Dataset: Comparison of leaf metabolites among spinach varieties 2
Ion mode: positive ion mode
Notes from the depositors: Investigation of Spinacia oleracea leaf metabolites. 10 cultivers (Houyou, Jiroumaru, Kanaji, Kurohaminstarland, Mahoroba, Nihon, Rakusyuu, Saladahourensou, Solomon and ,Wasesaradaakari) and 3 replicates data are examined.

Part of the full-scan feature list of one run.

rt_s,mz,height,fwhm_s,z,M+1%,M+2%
2293,539.578,1.3e4,39,-,-,-
2295,614.249,2.1e4,5,-,-,-
2295,460.688,1.6e4,11,-,-,-
2295,425.250,1.5e4,11,-,-,-
2297,425.242,3.3e4,48,-,-,-
2299,469.354,3.1e4,75,-,-,-
2299,236.185,2.9e4,18,-,-,-
2301,690.981,2.8e4,18,-,-,-
2301,614.208,2.7e4,7,-,-,-
2301,552.790,2.1e4,13,-,-,-
2301,552.782,1.9e4,13,-,-,-
2301,502.531,1.6e4,16,-,-,-
2301,425.223,1.5e4,46,-,-,-
2303,368.533,1.3e4,14,-,-,-
2303,376.033,1.3e4,14,-,-,-
2304,460.679,3.2e4,27,-,-,-
2304,368.546,2.4e4,27,-,-,-
2304,269.803,2.4e4,154,-,-,-
2304,345.509,1.8e4,27,-,-,-
2308,1105.568,2.5e4,13,-,-,-
2308,541.610,1.8e4,16,-,-,-
2310,394.859,2.8e4,16,-,-,-
2310,425.232,2.4e4,25,-,-,-
2310,368.540,1.9e4,34,-,-,-
2310,509.288,1.5e4,23,-,-,-
2312,359.743,1.5e4,28,-,-,-
2312,811.389,1.3e4,69,-,-,-
2313,269.801,2.0e4,119,-,-,-
2313,539.586,1.8e4,111,-,-,-
2315,789.725,4.5e4,29,-,-,-
2315,552.815,4.4e4,13,-,-,-
2315,394.874,3.5e4,9,-,-,-
2315,425.247,3.4e4,9,-,-,-
2315,502.564,3.1e4,35,-,-,-
2315,1105.602,2.9e4,12,-,-,-
2315,460.683,2.8e4,19,-,-,-
2315,368.549,2.6e4,11,-,-,-
2315,539.608,2.1e4,136,-,-,-
2315,345.515,1.5e4,7,-,-,-
2319,551.352,2.4e4,46,2,73,-
2319,540.601,1.3e4,22,-,-,-
2321,812.417,2.4e4,154,-,-,-
2321,1140.652,2.1e4,51,-,-,-
2321,607.266,2.0e4,18,-,-,-
2322,1381.955,3.0e4,8,-,-,-
2322,502.550,2.5e4,14,-,-,-
2324,691.002,4.4e4,21,-,-,-
2324,789.712,3.4e4,12,-,-,-
2324,502.556,3.0e4,51,-,-,-
2324,614.216,2.5e4,14,-,-,-
2324,539.598,2.1e4,95,-,-,-
2324,215.842,1.7e4,140,-,-,-
2326,552.818,3.5e4,17,-,-,-
2326,405.207,1.8e4,185,2,37,-
2326,215.842,1.5e4,106,-,-,-
2326,382.030,1.4e4,28,-,-,-
2326,368.545,1.3e4,8,-,-,-
2327,236.184,2.9e4,19,-,-,-
2327,552.825,2.5e4,23,-,-,-
2327,490.293,1.6e4,12,-,-,-
2331,789.750,3.5e4,21,-,-,-
2331,502.573,2.9e4,24,-,-,-
2331,345.524,1.6e4,21,-,-,-
2332,614.252,4.4e4,19,-,-,-
2332,1105.622,2.6e4,19,-,-,-
2332,921.358,2.3e4,22,-,-,-
2334,460.685,2.0e4,16,-,-,-
2334,381.036,1.9e4,44,-,-,-
2336,696.416,3.6e4,10,-,-,-
2336,679.390,3.5e4,12,1,41,-
2336,425.259,3.1e4,24,-,-,-
2336,1382.019,2.7e4,14,-,-,-
2336,460.696,2.7e4,26,-,-,-
2336,376.033,1.4e4,35,-,-,-
2337,614.259,4.0e4,16,-,-,-
2341,236.185,2.7e4,21,-,-,-
2341,179.869,1.3e4,57,-,-,-
2345,809.395,1.8e4,61,-,-,-
2345,614.208,1.6e4,12,-,-,-
2345,368.542,1.5e4,16,-,-,-
2345,405.458,1.3e4,162,-,-,-
2346,366.337,1.8e4,7,-,-,-
2348,394.879,3.2e4,37,-,-,-
2348,345.521,1.5e4,18,-,-,-
2350,552.807,3.2e4,24,-,-,-
2350,1381.960,2.5e4,23,-,-,-
2352,469.354,2.5e4,48,-,-,-
2354,551.353,2.4e4,16,-,-,-
2354,1104.703,1.3e4,21,-,-,-
2355,552.825,3.8e4,35,-,-,-
2357,460.681,2.9e4,21,-,-,-
2362,614.257,2.7e4,8,-,-,-
2362,236.184,2.4e4,22,-,-,-
2362,460.697,1.8e4,17,-,-,-
2364,690.993,4.2e4,14,-,-,-
2364,614.214,3.8e4,8,-,-,-
2364,552.795,3.2e4,8,-,-,-
2364,921.308,2.8e4,13,-,-,-
2364,425.237,2.2e4,19,-,-,-
2364,614.201,1.9e4,11,-,-,-
